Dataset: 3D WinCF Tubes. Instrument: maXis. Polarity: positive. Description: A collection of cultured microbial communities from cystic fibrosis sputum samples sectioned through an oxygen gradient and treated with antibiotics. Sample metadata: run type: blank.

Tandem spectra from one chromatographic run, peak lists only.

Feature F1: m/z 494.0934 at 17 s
135.002;7.2,182.020;3.5,202.009;7.1,204.006;100.0,205.010;11.8
206.002;11.7,216.918;5.6,220.933;15.1,226.950;5.9,235.045;6.7
267.070;8.3,268.070;3.3,276.067;8.5,288.922;9.5,326.158;4.0
346.990;5.3,388.161;6.2,406.958;5.1,426.104;25.6,427.111;5.0
448.084;4.8

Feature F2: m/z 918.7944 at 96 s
96.923;88.1,176.064;66.1,545.133;44.1,629.743;89.8,653.021;52.5
658.457;44.1,687.890;84.8,704.933;50.8,739.208;76.3,754.686;100.0
761.796;39.0,765.911;93.2,779.610;67.8,785.889;67.8,811.228;91.5
823.732;69.5,824.023;67.8,828.651;83.1,846.734;83.1,865.859;78.0
876.385;67.8,910.561;55.9,916.545;54.2

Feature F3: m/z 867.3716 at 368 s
116.960;4.3,175.195;5.4,186.076;3.8,217.043;3.9,251.092;3.4
260.951;4.0,384.055;4.0,386.365;3.4,403.141;4.3,421.208;3.5
437.188;12.0,438.205;3.2,448.262;3.3,449.761;3.2,453.168;100.0
454.067;3.2,454.168;27.6,455.174;15.0,455.224;3.3,456.174;9.5
456.459;3.7,463.002;3.8,477.342;4.1,524.930;4.3,530.922;4.4
557.126;4.2,573.850;3.5,605.550;3.5,642.054;3.3,647.774;3.5
665.895;4.7,687.103;3.8,703.071;4.7,761.620;5.0,805.316;3.2
824.913;3.4

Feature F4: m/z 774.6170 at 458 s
86.094;8.2,94.972;9.5,175.153;11.6,184.074;100.0,185.076;20.6
186.081;8.8,195.003;11.3,201.131;8.8,263.233;8.6,299.038;9.7
300.960;9.1,302.095;8.9,344.281;10.2,346.361;7.3,383.207;11.8
387.084;7.0,405.888;9.7,405.972;7.0,410.990;10.4,478.903;9.7
507.050;6.8,573.484;10.4,580.474;10.9,584.168;8.4,589.527;8.9
590.889;7.0,591.530;12.9,607.104;7.3,633.571;18.4,633.781;8.8
634.542;9.5,652.524;7.5,684.251;9.1,771.500;7.0,771.574;12.0
771.876;10.6

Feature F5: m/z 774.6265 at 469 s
164.005;5.6,169.072;8.3,184.074;100.0,185.078;13.9,194.999;6.8
196.004;5.9,214.998;4.6,229.045;8.6,255.006;6.0,282.114;5.6
284.034;6.5,293.294;7.0,323.313;4.9,339.290;6.0,341.310;7.1
404.703;4.6,423.152;5.4,431.357;5.8,515.246;6.0,526.014;5.3
560.914;6.3,585.874;4.6,590.540;6.1,601.337;5.6,621.965;4.6
631.582;10.4,633.584;4.8,635.588;7.1,645.277;4.5,649.981;5.5
662.611;5.3,682.161;7.6,717.449;7.8,734.804;6.3,772.508;5.1
774.628;7.6

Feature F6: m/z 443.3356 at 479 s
81.064;9.8,95.086;12.9,147.011;8.9,161.965;11.5,163.113;13.5
171.115;15.3,178.080;12.9,180.954;10.0,184.067;8.2,184.209;14.0
187.004;13.3,206.983;8.2,222.041;7.3,228.023;11.1,236.970;11.7
245.186;14.0,252.271;7.8,261.032;8.2,268.067;8.2,285.897;9.3
293.002;12.0,296.018;9.8,397.229;8.0,399.204;10.0,409.738;10.0
429.337;6.4,443.337;100.0

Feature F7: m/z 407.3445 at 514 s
97.099;6.9,119.088;13.9,125.003;15.5,133.087;12.7,135.116;17.1
172.151;11.1,177.108;15.2,184.072;100.0,184.109;17.6,185.081;14.8
195.124;22.2,203.066;12.7,212.200;12.5,233.148;6.9,251.038;9.7
262.260;9.2,264.266;44.6,264.308;10.4,265.271;30.7,266.267;7.2
271.233;13.6,291.150;12.7,320.204;12.7,331.340;10.2,333.366;5.5
368.394;7.6,374.228;15.0,391.333;7.6,398.330;9.9,405.435;8.5

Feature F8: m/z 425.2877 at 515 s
98.987;12.2,124.997;7.9,135.004;8.9,140.076;9.1,149.123;15.0
155.950;9.1,157.029;7.1,162.053;13.4,176.064;11.2,177.116;9.1
184.075;8.7,184.882;11.4,189.084;10.2,191.030;4.5,223.035;5.1
281.093;7.3,292.294;12.2,301.142;6.3,311.085;12.0,315.159;8.3
328.149;13.2,360.289;9.6,364.247;9.4,368.856;4.9,422.964;7.1
423.287;5.7,425.289;100.0

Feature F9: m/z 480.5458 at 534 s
149.025;20.4,151.091;17.1,172.992;18.5,173.099;19.6,208.897;13.7
226.182;17.7,242.288;20.2,251.192;18.5,254.283;35.9,256.299;13.2
271.315;8.7,276.017;17.9,283.153;17.1,283.190;12.0,295.169;15.4
319.070;4.5,399.795;10.1,439.228;7.8,465.528;10.9,476.572;7.3
480.546;100.0

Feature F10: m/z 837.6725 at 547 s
86.094;8.9,87.101;7.1,146.982;12.6,147.117;6.1,150.986;7.2
184.074;100.0,185.075;26.5,186.073;12.1,194.009;6.0,204.087;7.4
206.052;9.1,208.028;6.0,241.194;8.0,299.052;7.7,313.277;6.0
451.213;6.3,456.273;5.8,471.329;6.7,603.549;9.0,605.555;12.4
610.778;7.2,618.456;6.7,652.593;9.5,655.626;14.1,671.607;6.5
690.892;6.1,747.609;6.0,766.594;7.2,775.528;7.9,777.514;5.8
777.598;7.2,778.600;9.0,779.603;7.2,780.589;5.8,782.564;8.0
835.659;12.9

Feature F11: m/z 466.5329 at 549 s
89.056;7.6,101.070;12.5,141.130;14.7,149.026;5.6,152.062;9.2
158.072;8.3,162.048;5.4,182.052;5.4,184.082;10.5,185.079;10.1
195.142;6.2,206.043;6.0,214.255;7.6,224.048;11.6,242.275;7.4
243.285;7.4,257.134;7.4,257.185;9.8,260.120;9.8,294.995;7.2
320.189;7.1,341.307;12.0,343.797;10.1,359.019;6.2,378.218;5.6
382.008;8.3,382.292;11.1,408.230;10.9,411.223;8.0,448.265;9.2
459.062;5.1,464.525;5.6,466.534;100.0

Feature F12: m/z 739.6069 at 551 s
124.999;9.9,146.982;13.0,178.093;10.1,184.073;35.4,185.077;8.7
186.075;8.9,192.182;9.3,216.917;11.0,257.243;13.0,266.108;8.9
313.266;11.8,315.960;10.1,321.307;8.3,339.286;8.7,340.081;9.9
376.191;7.7,378.090;11.8,380.270;8.1,381.296;100.0,382.304;35.2
382.374;11.4,385.233;76.4,431.262;7.7,461.266;9.7,495.500;7.7
537.526;10.6,538.543;8.1,577.533;8.7,655.028;9.3,679.521;11.0
683.494;13.9,692.417;10.1,695.496;8.9,696.440;7.9,701.048;7.9
735.590;9.7

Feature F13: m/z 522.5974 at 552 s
133.087;10.6,145.097;10.4,147.019;11.0,148.125;7.9,149.057;7.7
176.096;14.5,184.021;11.2,184.077;16.1,184.887;6.8,189.120;6.8
194.017;12.8,225.159;6.4,227.969;13.0,243.285;7.2,250.918;5.8
256.055;5.4,270.322;23.0,294.099;13.2,300.122;6.2,346.305;12.2
381.290;6.8,381.341;8.3,382.331;8.9,393.260;11.8,403.281;9.7
438.363;7.7,454.838;12.2,460.119;7.5,463.284;12.0,479.329;11.4
519.551;6.4,520.345;8.5,520.598;11.0,522.598;100.0

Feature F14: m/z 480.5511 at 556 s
95.083;10.2,109.100;16.3,118.088;10.2,134.969;8.4,151.079;10.5
168.083;12.1,184.071;13.0,194.999;5.0,228.264;7.3,254.315;10.3
256.304;17.2,271.322;10.5,280.158;5.4,289.069;7.3,298.005;6.7
312.286;10.0,320.258;11.1,335.177;8.6,339.126;8.8,346.905;5.4
347.220;7.7,356.906;9.0,359.174;8.2,360.249;14.9,369.712;5.4
370.198;7.9,393.762;6.9,423.345;9.6,439.147;12.3,443.440;5.6
446.366;4.4,450.053;8.4,473.148;10.3,480.549;100.0

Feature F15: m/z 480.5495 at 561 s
83.076;9.9,89.058;10.7,133.087;9.3,142.067;10.7,155.018;10.3
184.074;8.6,193.010;11.2,223.272;10.3,226.213;6.1,227.249;9.3
240.268;7.2,243.291;9.7,254.280;8.4,256.265;9.9,256.297;11.2
256.937;8.6,270.320;11.6,282.288;7.4,285.181;9.9,295.170;11.2
301.011;6.3,308.325;9.5,321.172;9.3,336.010;10.1,356.244;9.5
363.219;6.1,392.303;12.2,393.434;7.2,400.006;7.8,402.192;7.4
416.225;9.0,416.813;6.9,438.454;6.3,439.342;7.6,464.519;7.6
480.552;100.0

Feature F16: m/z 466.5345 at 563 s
85.099;10.6,99.115;15.0,143.102;13.0,149.028;12.1,164.928;11.9
165.045;10.8,176.067;12.6,184.070;13.2,195.918;7.9,199.934;8.1
214.213;12.3,214.255;13.2,241.193;8.4,242.272;5.1,242.306;9.5
243.291;10.4,245.064;6.6,250.050;7.9,257.016;10.1,270.121;10.8
297.263;7.9,329.173;7.3,345.247;6.8,357.348;11.0,361.161;8.8
387.338;9.0,411.159;5.5,414.228;10.6,421.212;10.8,424.449;8.8
448.105;5.9,451.229;13.0,459.893;13.7,466.535;100.0

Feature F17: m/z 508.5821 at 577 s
105.005;9.3,109.063;7.9,137.093;7.3,147.123;9.4,190.023;7.6
252.272;7.3,254.246;8.7,256.262;15.8,273.185;7.0,280.105;7.3
280.308;7.4,282.315;7.9,283.281;7.1,289.106;7.3,299.166;7.1
323.203;6.5,330.137;9.7,335.180;7.7,345.237;8.2,354.829;6.5
365.243;8.5,405.189;6.3,429.326;7.0,464.510;6.5,465.516;8.5
466.255;7.1,467.286;9.6,484.168;9.0,485.254;7.3,492.546;6.5
492.576;7.7,493.572;7.9,500.559;9.7,504.605;6.8,506.321;7.3
508.583;100.0

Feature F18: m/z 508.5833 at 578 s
137.137;8.1,140.140;8.1,189.101;10.8,212.241;5.5,214.134;6.3
229.090;7.2,242.288;8.4,243.000;7.0,256.301;14.7,257.269;12.3
257.307;11.2,270.318;20.6,272.322;6.2,279.012;7.4,282.319;5.7
289.126;12.3,291.684;7.0,297.978;7.0,303.829;8.7,318.858;8.9
331.113;6.7,351.221;6.9,368.265;6.0,371.170;23.5,375.194;6.5
381.334;8.2,465.363;8.1,466.972;6.5,489.524;7.4,492.497;7.6
492.544;9.9,506.281;6.7,506.321;11.0,506.518;8.4,506.564;7.9
508.582;100.0

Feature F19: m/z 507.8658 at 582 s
89.057;91.3,131.062;47.8,133.084;71.3,134.088;44.3,144.078;45.2
155.102;58.3,169.087;43.5,177.110;100.0,177.968;46.1,188.106;47.8
254.147;51.3,254.289;50.4,259.108;53.1,275.195;46.9,283.193;48.7
302.147;41.7,309.202;54.8,325.260;53.1,326.128;59.1,336.231;51.3
336.746;43.5,337.228;46.1,339.257;42.6,383.081;52.2,437.221;51.3
462.343;46.1,469.349;49.6,505.340;58.3

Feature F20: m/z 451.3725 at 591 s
118.083;59.1,121.104;65.7,125.090;38.1,148.851;62.8,167.102;50.5
168.039;48.6,184.876;24.8,191.175;41.9,211.144;47.6,213.005;40.9
226.255;49.5,228.085;45.7,230.246;41.9,254.285;42.8,270.012;41.9
270.303;39.1,277.054;33.3,282.312;100.0,293.978;21.9,301.148;42.8
308.303;48.6,309.113;49.5,326.339;37.1,349.373;29.5,377.738;61.9
396.209;37.1,406.168;27.6,407.189;40.0,422.807;25.7,436.469;17.1
436.496;58.1,437.500;27.6,439.853;42.8,448.289;38.1,448.432;38.1
449.380;30.5

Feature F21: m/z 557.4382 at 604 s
133.089;14.3,137.130;12.7,146.922;17.0,162.056;16.8,171.013;15.4
184.898;21.1,226.949;29.7,228.104;14.6,233.020;19.2,234.924;14.3
243.849;12.7,247.982;11.6,254.286;9.5,255.253;13.5,256.261;10.5
262.920;13.5,272.088;10.5,283.136;16.2,286.811;11.1,289.030;11.6
295.678;9.5,299.227;11.9,333.115;16.8,369.317;8.6,370.793;9.2
375.046;18.4,412.171;11.4,464.512;12.7,465.562;13.0,494.557;14.9
495.579;8.6,514.610;11.9,519.251;11.4,555.438;12.7,555.582;10.5
557.440;100.0

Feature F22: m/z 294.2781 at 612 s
94.065;12.6,96.042;9.5,97.048;11.2,109.087;6.3,110.058;24.1
119.072;11.8,134.056;14.2,138.088;16.2,146.094;6.9,152.109;7.5
154.066;15.6,179.108;11.6,189.116;9.5,193.115;8.1,208.093;8.9
224.119;8.9,234.972;12.0,237.116;11.4,254.143;10.3,281.143;5.1
294.277;100.0

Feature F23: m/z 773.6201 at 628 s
86.105;7.1,98.107;8.7,108.087;8.6,120.971;5.9,145.034;8.8
155.016;9.3,163.141;7.0,164.008;7.5,178.104;8.3,184.073;100.0
185.082;15.7,189.158;6.0,195.000;17.0,202.053;6.6,208.883;8.6
267.270;6.5,284.966;6.4,296.983;6.4,312.261;5.9,348.290;6.9
436.667;5.8,452.941;5.9,560.523;10.2,561.531;6.6,569.420;8.2
589.662;6.0,631.406;6.6,633.575;9.5,662.652;6.0,674.631;6.5
676.003;6.1,709.522;7.2,727.500;6.9,743.050;6.1,769.604;8.3
771.596;7.8

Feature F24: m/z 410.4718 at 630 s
82.084;4.4,84.085;8.7,87.973;8.1,124.085;9.5,147.997;5.6
158.198;9.8,163.002;5.8,176.069;7.9,181.993;7.8,184.072;11.0
212.154;5.0,214.254;6.6,224.113;10.5,233.030;4.0,242.285;7.0
257.113;7.0,264.273;5.2,278.155;5.5,290.344;7.6,311.149;4.0
324.168;4.9,329.162;7.2,335.045;9.0,359.355;5.8,368.387;4.6
381.089;5.2,410.472;100.0

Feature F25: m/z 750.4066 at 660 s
120.965;8.7,143.108;8.9,148.114;11.5,152.973;8.9,165.160;7.5
171.997;8.0,184.072;41.2,226.943;10.9,233.023;8.9,235.991;7.6
257.153;7.5,272.163;7.6,283.253;8.7,293.287;8.7,316.284;8.1
341.199;8.3,342.985;11.7,356.994;7.8,385.212;8.1,423.159;10.1
465.103;10.5,480.568;8.4,485.347;8.4,549.791;11.4,600.815;8.4
605.552;18.4,607.543;12.0,709.376;100.0,709.444;8.0,710.382;48.8
711.378;25.9,712.381;22.5,713.409;7.8,747.481;20.4,747.641;7.8
747.689;8.6

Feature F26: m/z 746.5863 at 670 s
121.105;9.2,123.115;11.8,135.127;9.7,164.011;12.7,184.072;20.0
189.980;8.4,216.971;9.0,218.919;9.3,260.201;8.0,265.279;9.7
282.245;9.5,286.812;8.8,308.290;12.3,327.251;9.7,372.090;9.2
450.982;13.8,463.224;12.7,469.963;8.2,481.290;8.4,494.580;11.0
516.996;8.2,533.974;8.8,538.531;10.7,605.548;26.5,606.557;11.8
607.551;11.2,611.861;8.0,627.532;9.3,684.500;10.5,709.032;8.2
709.238;12.3,709.286;8.8,709.381;100.0,710.385;30.3,711.382;15.7
712.646;9.5

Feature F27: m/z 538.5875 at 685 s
82.947;17.0,109.100;19.2,149.044;23.4,174.071;17.0,174.142;16.1
195.810;18.8,210.155;19.8,217.043;21.9,224.063;22.8,224.879;17.3
233.033;16.4,239.095;17.6,254.284;27.3,256.255;18.5,257.275;19.5
281.291;40.1,282.054;20.1,282.278;51.4,282.314;25.2,283.281;42.3
284.296;32.8,286.296;16.7,293.059;20.7,299.060;53.5,299.303;41.0
300.297;20.1,301.114;21.6,337.144;17.3,344.970;22.2,355.060;18.5
402.064;16.7,461.412;17.6,492.552;29.5,499.281;16.4,536.582;100.0
538.594;23.7

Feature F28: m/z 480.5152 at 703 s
99.118;9.7,102.089;8.0,111.119;6.4,114.091;8.5,148.033;7.5
156.174;6.4,176.062;7.1,200.227;9.2,219.057;7.5,226.252;8.6
228.232;13.8,242.281;7.3,243.301;7.3,249.130;8.9,256.264;18.5
256.307;6.8,257.269;10.1,258.279;6.4,258.322;7.1,271.322;8.5
276.025;8.0,283.325;6.8,284.291;8.6,284.333;9.7,284.819;7.0
286.304;8.8,298.338;8.9,307.743;8.4,340.364;6.5,363.258;8.5
386.283;7.6,408.420;6.5,417.249;6.7,462.289;8.0,478.566;7.4
480.518;100.0

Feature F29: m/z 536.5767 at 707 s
90.972;13.2,132.007;13.2,140.068;11.7,141.887;11.7,151.006;12.0
155.103;12.7,156.167;12.9,163.032;14.4,167.150;12.4,168.040;13.2
169.903;16.0,180.177;12.0,204.119;12.7,221.234;16.7,223.110;16.0
226.950;14.1,254.287;27.8,256.274;19.1,258.077;14.1,270.295;16.3
270.943;13.4,272.060;14.6,280.265;12.0,281.303;13.9,282.281;38.7
282.319;16.3,283.283;19.4,284.281;21.3,309.105;14.1,333.923;11.5
379.411;13.9,469.373;12.4,480.563;13.6,533.267;11.5,534.560;12.4
536.580;100.0

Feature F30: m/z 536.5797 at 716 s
110.105;11.5,132.984;9.2,147.012;10.1,158.961;11.6,162.049;18.1
163.047;8.9,177.074;9.4,189.027;10.3,200.953;10.4,222.863;10.9
239.136;11.5,253.929;11.5,268.292;9.6,269.815;9.4,270.272;8.7
281.261;13.2,282.279;34.4,282.317;23.4,282.342;17.8,283.281;16.9
284.300;9.9,295.171;10.9,299.307;17.4,312.322;9.4,327.344;8.9
341.212;8.9,353.064;10.9,363.221;9.2,394.445;10.6,420.969;9.4
492.537;10.1,520.561;11.6,524.066;8.9,534.509;9.2,534.555;12.3
536.577;100.0

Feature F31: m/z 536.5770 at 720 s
80.948;11.5,101.070;9.8,104.009;10.5,156.129;11.3,162.055;10.0
173.838;9.4,175.016;12.6,175.151;10.4,176.066;16.0,177.047;12.8
190.020;9.6,196.149;10.0,210.052;10.2,216.941;10.7,221.982;10.7
234.012;11.5,253.982;9.6,254.287;11.9,260.965;11.3,275.163;9.4
281.290;9.6,282.282;43.3,283.276;14.5,284.295;18.6,299.313;20.0
322.992;9.8,356.016;10.7,387.045;9.4,468.915;12.2,492.554;22.8
518.519;13.4,532.546;10.0,533.730;9.6,534.551;10.4,534.603;10.0
536.580;100.0

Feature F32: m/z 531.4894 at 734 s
80.957;8.0,90.976;9.2,120.983;8.1,134.020;7.3,158.966;16.1
159.004;8.5,161.021;7.8,162.993;10.4,167.067;8.9,168.040;11.2
171.998;8.7,176.073;20.2,184.891;6.9,184.985;10.1,190.024;9.2
190.901;8.0,190.962;8.5,209.016;8.5,216.921;15.6,225.119;9.0
226.943;8.5,229.958;10.1,259.077;8.3,268.302;9.9,275.157;9.0
335.906;12.2,351.065;10.4,368.953;8.5,372.347;8.7,399.328;6.9
441.262;7.4,458.051;8.0,521.844;8.1,528.564;8.0,529.561;8.0
531.488;100.0

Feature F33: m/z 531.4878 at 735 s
87.982;10.5,89.060;12.1,90.975;24.4,104.006;18.1,137.900;9.7
139.074;10.9,158.967;50.6,168.001;10.1,171.112;10.7,184.885;8.9
189.049;9.5,192.034;13.1,194.026;11.5,196.868;10.5,200.945;9.9
211.044;9.3,226.954;26.6,227.960;13.7,228.871;11.7,242.923;8.9
243.059;12.9,244.058;12.5,250.828;13.5,268.307;10.1,282.272;11.5
284.269;11.7,299.121;9.3,334.355;8.7,376.073;12.1,386.964;11.1
398.212;8.7,401.894;9.7,432.077;10.1,528.552;10.3,529.555;13.1
531.490;100.0

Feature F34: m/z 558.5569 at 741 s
90.974;16.0,132.988;15.6,141.177;26.7,159.998;18.8,162.051;19.8
201.901;15.6,216.924;20.1,216.996;16.0,218.917;31.6,219.125;16.7
226.950;42.0,227.960;15.6,233.036;23.3,243.226;16.0,254.052;21.5
258.009;19.8,261.890;18.4,271.198;16.7,283.315;18.1,288.951;16.7
289.911;19.1,295.092;20.8,296.004;17.0,298.022;17.0,310.185;22.6
313.985;16.7,324.942;20.1,331.124;19.1,379.116;16.7,428.037;16.3
443.820;21.9,493.547;16.0,532.289;18.8,535.062;16.7,540.437;17.4
558.555;100.0

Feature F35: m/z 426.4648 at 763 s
87.972;13.5,104.008;13.8,132.985;12.2,134.018;12.2,141.136;16.7
147.014;13.0,163.006;14.8,172.027;18.8,176.066;18.8,190.017;14.6
190.905;12.2,199.225;12.0,201.112;12.2,201.205;16.7,212.909;13.0
226.942;17.2,229.959;14.1,230.242;12.2,242.852;12.2,277.047;14.6
281.172;12.5,282.076;16.7,289.015;14.1,309.018;15.1,311.289;13.5
360.144;16.4,360.985;12.2,362.146;12.2,371.151;13.8,371.182;12.8
406.166;12.2,408.195;16.1,424.250;12.8,424.449;36.5,424.476;31.5
426.464;100.0

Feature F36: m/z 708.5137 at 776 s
82.037;10.0,90.976;8.6,115.057;8.9,162.996;7.9,163.019;8.7
175.093;8.3,199.227;10.0,233.026;11.9,254.172;8.6,298.980;12.1
302.981;9.1,323.003;9.1,333.192;9.4,358.974;8.4,383.156;8.6
407.127;8.6,439.199;10.3,459.881;8.1,464.968;9.9,468.386;9.4
495.265;65.7,496.264;20.5,500.269;9.2,545.370;11.0,551.329;100.0
552.340;45.8,552.397;8.9,571.006;8.3,607.395;75.0,608.396;28.5
609.399;8.9,610.410;13.0,663.454;46.4,663.554;8.1,664.453;19.1
665.452;19.9

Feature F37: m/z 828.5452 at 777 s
107.058;5.7,124.085;13.7,147.016;6.9,158.966;5.4,162.103;6.8
162.996;5.4,163.097;7.6,164.103;4.8,164.123;9.3,165.113;56.2
166.098;100.0,166.129;5.7,167.090;8.0,167.115;9.2,167.120;7.0
168.111;4.5,184.073;5.6,190.031;4.7,211.884;5.4,300.893;5.3
332.154;4.4,352.899;4.4,354.876;5.5,362.946;5.0,407.864;5.8
420.881;6.9,424.920;4.7,430.903;7.8,436.757;4.7,471.932;4.8
522.909;4.8,572.735;4.7,576.881;4.4,663.465;6.4,685.560;4.8
769.584;5.4

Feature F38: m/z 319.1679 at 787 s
81.031;14.1,104.006;15.1,106.075;18.6,146.059;14.3,151.074;15.6
177.106;13.5,179.937;14.3,184.089;11.4,184.893;14.9,205.063;13.8
212.110;14.6,213.112;41.1,214.122;18.3,215.083;14.9,218.085;9.3
221.122;10.1,230.082;14.3,235.093;10.3,236.105;15.1,237.118;15.1
238.109;38.5,238.145;15.9,247.196;7.4,261.101;10.6,261.149;11.7
278.140;12.2,278.170;7.4,319.169;100.0

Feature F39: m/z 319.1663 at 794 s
78.989;9.9,80.950;10.3,83.065;13.5,104.100;11.6,107.061;19.8
135.066;8.2,158.069;7.3,172.083;9.9,175.058;12.9,179.070;8.8
184.090;9.6,189.111;7.5,197.096;10.3,199.125;8.1,212.108;25.3
213.111;38.6,214.121;13.5,215.099;11.8,216.115;8.6,225.075;9.9
235.122;9.7,236.104;15.4,237.073;8.8,237.113;25.7,238.117;26.0
245.095;7.9,251.126;10.9,260.171;12.2,261.120;21.2,262.098;9.4
262.104;9.2,265.135;10.5,278.143;15.0,279.135;8.1,302.143;13.3
319.167;100.0

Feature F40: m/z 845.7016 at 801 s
111.114;14.5,164.053;15.6,179.073;12.6,179.182;10.1,184.072;100.0
185.080;10.3,212.081;12.6,308.136;10.3,315.973;14.7,335.168;11.7
352.289;10.6,381.930;9.7,402.837;9.9,408.848;10.8,413.366;11.0
448.092;16.3,454.790;12.0,492.322;13.8,603.717;14.3,610.756;11.7
636.083;11.0,649.656;10.1,652.440;10.3,658.598;9.9,659.605;20.0
661.611;41.4,662.621;18.8,663.616;9.9,663.674;10.3,679.717;13.8
691.966;10.3,738.979;10.6,757.438;12.9,778.038;16.6,786.539;11.5
843.680;14.9
